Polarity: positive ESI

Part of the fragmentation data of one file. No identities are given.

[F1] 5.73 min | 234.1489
mz = 51.9378; y = 117
mz = 56.1324; y = 129
mz = 63.1081; y = 129
mz = 85.7144; y = 152
mz = 92.8521; y = 154
mz = 198.7401; y = 116
mz = 234.1487; y = 1000

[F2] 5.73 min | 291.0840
mz = 68.0099; y = 1000
mz = 82.4618; y = 867
mz = 102.6513; y = 900
mz = 205.5113; y = 900
mz = 223.2292; y = 922
mz = 233.5968; y = 978

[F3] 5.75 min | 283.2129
mz = 54.7318; y = 95
mz = 58.2393; y = 96
mz = 62.5276; y = 102
mz = 66.2544; y = 104
mz = 70.0651; y = 1000
mz = 92.7860; y = 111
mz = 112.0874; y = 179
mz = 128.4036; y = 94
mz = 146.8937; y = 113
mz = 177.4299; y = 95
mz = 205.3621; y = 102
mz = 274.3836; y = 113

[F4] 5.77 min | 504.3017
mz = 73.0285; y = 1000
mz = 89.0592; y = 594
mz = 108.0657; y = 288
mz = 145.1194; y = 266
mz = 221.2367; y = 275
mz = 296.2346; y = 291
mz = 391.0587; y = 278

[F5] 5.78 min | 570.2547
mz = 151.1467; y = 290
mz = 174.0670; y = 467
mz = 219.1013; y = 1000
mz = 263.8362; y = 320

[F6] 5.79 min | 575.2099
mz = 78.9353; y = 219
mz = 155.0555; y = 231
mz = 168.1676; y = 244
mz = 201.9151; y = 278
mz = 333.0816; y = 333
mz = 394.7440; y = 272
mz = 575.2149; y = 1000

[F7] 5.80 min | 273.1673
mz = 273.1674; y = 1000

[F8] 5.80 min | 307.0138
mz = 54.3040; y = 365
mz = 80.3647; y = 344
mz = 105.2737; y = 400
mz = 183.1070; y = 426
mz = 215.3899; y = 387
mz = 257.6762; y = 378
mz = 265.9878; y = 1000

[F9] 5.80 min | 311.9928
mz = 52.9828; y = 850
mz = 55.2290; y = 760
mz = 58.8792; y = 880
mz = 273.0803; y = 1000

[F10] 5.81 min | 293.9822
mz = 60.9515; y = 198
mz = 61.0352; y = 233
mz = 89.0385; y = 262
mz = 105.9256; y = 188
mz = 117.0336; y = 333
mz = 145.0290; y = 310
mz = 178.9783; y = 238
mz = 194.0020; y = 1000
mz = 206.9751; y = 476
mz = 234.9689; y = 286
mz = 252.9794; y = 357
mz = 290.3144; y = 205

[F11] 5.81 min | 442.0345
mz = 89.0386; y = 313
mz = 117.0339; y = 645
mz = 145.0284; y = 742
mz = 177.0549; y = 1000
mz = 216.1020; y = 297
mz = 252.1141; y = 258
mz = 381.9394; y = 316

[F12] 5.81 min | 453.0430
mz = 53.4879; y = 844
mz = 59.6453; y = 885
mz = 63.3889; y = 927
mz = 131.0872; y = 1000
mz = 310.2693; y = 990

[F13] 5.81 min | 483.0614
mz = 89.0389; y = 255
mz = 117.0335; y = 400
mz = 145.0289; y = 709
mz = 149.0588; y = 255
mz = 177.0542; y = 1000
mz = 206.9741; y = 182
mz = 442.0294; y = 218

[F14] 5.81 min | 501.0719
mz = 117.0336; y = 762
mz = 145.0282; y = 571
mz = 177.0551; y = 1000
mz = 262.7168; y = 428

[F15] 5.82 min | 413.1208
mz = 62.0207; y = 323
mz = 74.0091; y = 323
mz = 133.0287; y = 516
mz = 229.8823; y = 290
mz = 413.1218; y = 1000

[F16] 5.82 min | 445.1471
mz = 82.9484; y = 250
mz = 158.8273; y = 283
mz = 193.9705; y = 263
mz = 357.0967; y = 327
mz = 374.6790; y = 293
mz = 445.1463; y = 1000

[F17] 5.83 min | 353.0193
mz = 71.7500; y = 1000
mz = 81.5547; y = 922
mz = 107.9275; y = 889
mz = 152.6212; y = 912
mz = 202.8940; y = 945

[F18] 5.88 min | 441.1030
mz = 84.1153; y = 48
mz = 120.0163; y = 54
mz = 149.0540; y = 62
mz = 160.2067; y = 54
mz = 193.0495; y = 1000

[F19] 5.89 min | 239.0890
mz = 54.4498; y = 840
mz = 64.2288; y = 915
mz = 71.6045; y = 894
mz = 107.7328; y = 947
mz = 114.5538; y = 904
mz = 127.4718; y = 830
mz = 149.5457; y = 1000
mz = 188.9108; y = 936

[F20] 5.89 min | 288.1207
mz = 86.9110; y = 808
mz = 142.1502; y = 700
mz = 193.2097; y = 700
mz = 288.1215; y = 1000

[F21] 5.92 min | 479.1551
mz = 51.7263; y = 910
mz = 53.5198; y = 870
mz = 55.1420; y = 879
mz = 63.0800; y = 900
mz = 91.7519; y = 920
mz = 171.6509; y = 1000
mz = 187.0978; y = 840
mz = 200.8358; y = 800
mz = 256.5893; y = 900

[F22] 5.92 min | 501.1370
mz = 80.9674; y = 587
mz = 120.4107; y = 625
mz = 427.0103; y = 625
mz = 501.1361; y = 1000

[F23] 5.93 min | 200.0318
mz = 48.6754; y = 1000
mz = 62.6725; y = 816
mz = 66.5707; y = 959
mz = 104.5976; y = 877
mz = 108.6680; y = 908

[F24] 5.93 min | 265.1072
mz = 71.2371; y = 500
mz = 116.3679; y = 606
mz = 116.9585; y = 667
mz = 133.4321; y = 613
mz = 161.2759; y = 620
mz = 236.7038; y = 560
mz = 265.1084; y = 1000

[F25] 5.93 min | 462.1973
mz = 65.1966; y = 1000
mz = 153.7710; y = 989

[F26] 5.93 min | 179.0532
mz = 138.9928; y = 131
mz = 161.0057; y = 68
mz = 161.0426; y = 192
mz = 179.0529; y = 1000

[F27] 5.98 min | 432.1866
mz = 91.0537; y = 930
mz = 157.0073; y = 1000
mz = 161.9780; y = 860
mz = 393.4133; y = 1000

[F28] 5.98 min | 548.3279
mz = 73.0281; y = 1000
mz = 89.0597; y = 302
mz = 158.1232; y = 256

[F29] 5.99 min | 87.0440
mz = 63.5599; y = 592
mz = 69.4628; y = 692
mz = 87.0440; y = 1000

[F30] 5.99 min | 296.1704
mz = 50.9264; y = 39
mz = 59.0490; y = 49
mz = 60.3179; y = 43
mz = 78.1505; y = 46
mz = 87.0440; y = 1000

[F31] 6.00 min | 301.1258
mz = 59.9288; y = 223
mz = 99.0541; y = 208
mz = 181.8873; y = 223
mz = 301.1266; y = 1000

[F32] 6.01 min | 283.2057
mz = 53.3450; y = 296
mz = 91.0545; y = 519
mz = 148.8018; y = 333
mz = 198.6462; y = 326
mz = 232.8633; y = 348
mz = 241.6597; y = 300
mz = 283.2063; y = 1000

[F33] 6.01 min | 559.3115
mz = 81.0699; y = 435
mz = 87.8875; y = 396
mz = 117.0705; y = 374
mz = 131.0857; y = 383
mz = 265.1940; y = 413
mz = 283.2061; y = 1000
mz = 284.0973; y = 370
mz = 514.4189; y = 478

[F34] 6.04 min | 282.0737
mz = 78.1986; y = 754
mz = 97.4819; y = 827
mz = 119.1672; y = 1000
mz = 202.0156; y = 791

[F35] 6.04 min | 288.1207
mz = 50.8615; y = 94
mz = 67.0888; y = 121
mz = 80.9361; y = 90
mz = 92.7228; y = 96
mz = 157.4831; y = 90
mz = 288.1205; y = 1000

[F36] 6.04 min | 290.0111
mz = 91.9735; y = 365
mz = 154.0962; y = 352
mz = 155.9195; y = 339
mz = 180.1331; y = 361
mz = 205.9661; y = 1000
mz = 223.0067; y = 826

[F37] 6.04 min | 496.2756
mz = 71.0489; y = 550
mz = 85.0282; y = 485
mz = 153.1274; y = 1000
mz = 175.1220; y = 465
mz = 297.1188; y = 460

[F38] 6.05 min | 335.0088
mz = 65.0565; y = 409
mz = 89.0384; y = 571
mz = 149.0594; y = 714
mz = 177.0547; y = 1000
mz = 178.9796; y = 524
mz = 194.0022; y = 524
mz = 206.9738; y = 1000
mz = 218.9756; y = 476
mz = 227.0014; y = 952
mz = 234.9686; y = 810
mz = 279.7101; y = 405
mz = 293.9807; y = 667

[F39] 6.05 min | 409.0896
mz = 53.4410; y = 650
mz = 82.3128; y = 717
mz = 115.3308; y = 750
mz = 232.6092; y = 833
mz = 245.1063; y = 750
mz = 246.0432; y = 1000

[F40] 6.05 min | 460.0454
mz = 56.0637; y = 650
mz = 71.0343; y = 714
mz = 82.8732; y = 564
mz = 177.0542; y = 1000

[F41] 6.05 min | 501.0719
mz = 89.0387; y = 735
mz = 117.0341; y = 347
mz = 149.0592; y = 326
mz = 163.0386; y = 449
mz = 177.0543; y = 1000
mz = 205.9660; y = 265
mz = 206.9742; y = 184
mz = 266.9947; y = 245
mz = 365.0103; y = 490
mz = 406.0107; y = 836
mz = 491.5461; y = 192

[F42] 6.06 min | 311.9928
mz = 59.0495; y = 1000
mz = 170.9643; y = 790

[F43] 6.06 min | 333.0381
mz = 52.0643; y = 129
mz = 57.9347; y = 182
mz = 91.0543; y = 212
mz = 140.9848; y = 197
mz = 149.0602; y = 167
mz = 152.9836; y = 147
mz = 167.0003; y = 182
mz = 183.9684; y = 182
mz = 198.9900; y = 182
mz = 206.9957; y = 303
mz = 225.0062; y = 1000
mz = 248.0223; y = 409

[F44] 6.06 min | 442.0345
mz = 89.0386; y = 537
mz = 117.0337; y = 315
mz = 149.0598; y = 222
mz = 163.0392; y = 296
mz = 177.0547; y = 1000
mz = 200.1906; y = 157
mz = 205.9672; y = 204
mz = 248.9871; y = 185
mz = 365.0131; y = 241
mz = 408.9964; y = 259

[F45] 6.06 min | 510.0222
mz = 54.3093; y = 886
mz = 54.8921; y = 845
mz = 62.0214; y = 855
mz = 65.5367; y = 907
mz = 69.8039; y = 897
mz = 78.1521; y = 917
mz = 107.8139; y = 1000
mz = 176.8298; y = 979

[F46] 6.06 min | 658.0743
mz = 156.0185; y = 114
mz = 177.0552; y = 142
mz = 185.0411; y = 69
mz = 216.0403; y = 344
mz = 310.9843; y = 133
mz = 327.9897; y = 141
mz = 412.9762; y = 94
mz = 427.0976; y = 80
mz = 430.9860; y = 406
mz = 465.0236; y = 1000
mz = 506.0503; y = 266

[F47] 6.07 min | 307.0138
mz = 55.9345; y = 364
mz = 177.0545; y = 303
mz = 206.9741; y = 485
mz = 218.9738; y = 303
mz = 265.9882; y = 849
mz = 283.9982; y = 1000

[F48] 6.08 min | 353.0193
mz = 78.9318; y = 850
mz = 140.6037; y = 957
mz = 177.0552; y = 1000
mz = 325.0272; y = 893

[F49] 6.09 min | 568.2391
mz = 170.9531; y = 820
mz = 175.0756; y = 1000
mz = 328.4032; y = 980
mz = 440.3164; y = 910

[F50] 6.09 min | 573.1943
mz = 77.9864; y = 184
mz = 190.5624; y = 191
mz = 212.0510; y = 209
mz = 573.1936; y = 1000

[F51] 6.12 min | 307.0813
mz = 101.8691; y = 507
mz = 105.8548; y = 547
mz = 235.0245; y = 800
mz = 307.0805; y = 1000

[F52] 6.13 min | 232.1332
mz = 66.8601; y = 76
mz = 78.0896; y = 92
mz = 149.5044; y = 83
mz = 175.0629; y = 750
mz = 232.1337; y = 1000

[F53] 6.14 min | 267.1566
mz = 55.0539; y = 15
mz = 81.0697; y = 25
mz = 91.0540; y = 20
mz = 93.0701; y = 17
mz = 95.0860; y = 17
mz = 108.1114; y = 15
mz = 133.1013; y = 16
mz = 267.1568; y = 1000

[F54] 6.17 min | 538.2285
mz = 77.8614; y = 1000
mz = 85.6066; y = 913
mz = 97.6085; y = 913
mz = 139.3358; y = 924
mz = 178.9176; y = 946
mz = 417.7279; y = 956
mz = 419.9729; y = 978

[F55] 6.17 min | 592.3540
mz = 73.0285; y = 1000
mz = 76.8829; y = 218
mz = 80.2352; y = 263
mz = 83.3658; y = 290
mz = 126.8093; y = 232
mz = 168.3582; y = 221
mz = 421.5390; y = 263
mz = 512.0604; y = 260

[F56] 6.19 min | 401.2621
mz = 76.0786; y = 350
mz = 92.8626; y = 369
mz = 167.0707; y = 961
mz = 203.7961; y = 373
mz = 208.0523; y = 577
mz = 217.0862; y = 731
mz = 269.0773; y = 319
mz = 282.0886; y = 365
mz = 315.0879; y = 846
mz = 330.1129; y = 1000
mz = 383.1525; y = 500

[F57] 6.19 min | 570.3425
mz = 73.0284; y = 67
mz = 109.9508; y = 44
mz = 135.9067; y = 41
mz = 154.9428; y = 42
mz = 159.9680; y = 47
mz = 230.2201; y = 46
mz = 345.7153; y = 57
mz = 406.2749; y = 48
mz = 570.3423; y = 1000

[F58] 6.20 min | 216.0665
mz = 83.8711; y = 667
mz = 97.0783; y = 653
mz = 123.0656; y = 1000
mz = 176.1458; y = 507
mz = 196.9051; y = 600

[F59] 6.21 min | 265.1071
mz = 71.2313; y = 600
mz = 74.8622; y = 592
mz = 156.6023; y = 677
mz = 173.0598; y = 1000
mz = 206.0818; y = 685

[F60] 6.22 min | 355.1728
mz = 55.0540; y = 8
mz = 81.0008; y = 11
mz = 203.0541; y = 20
mz = 214.8732; y = 20
mz = 264.7950; y = 8
mz = 308.8997; y = 29
mz = 355.1728; y = 1000
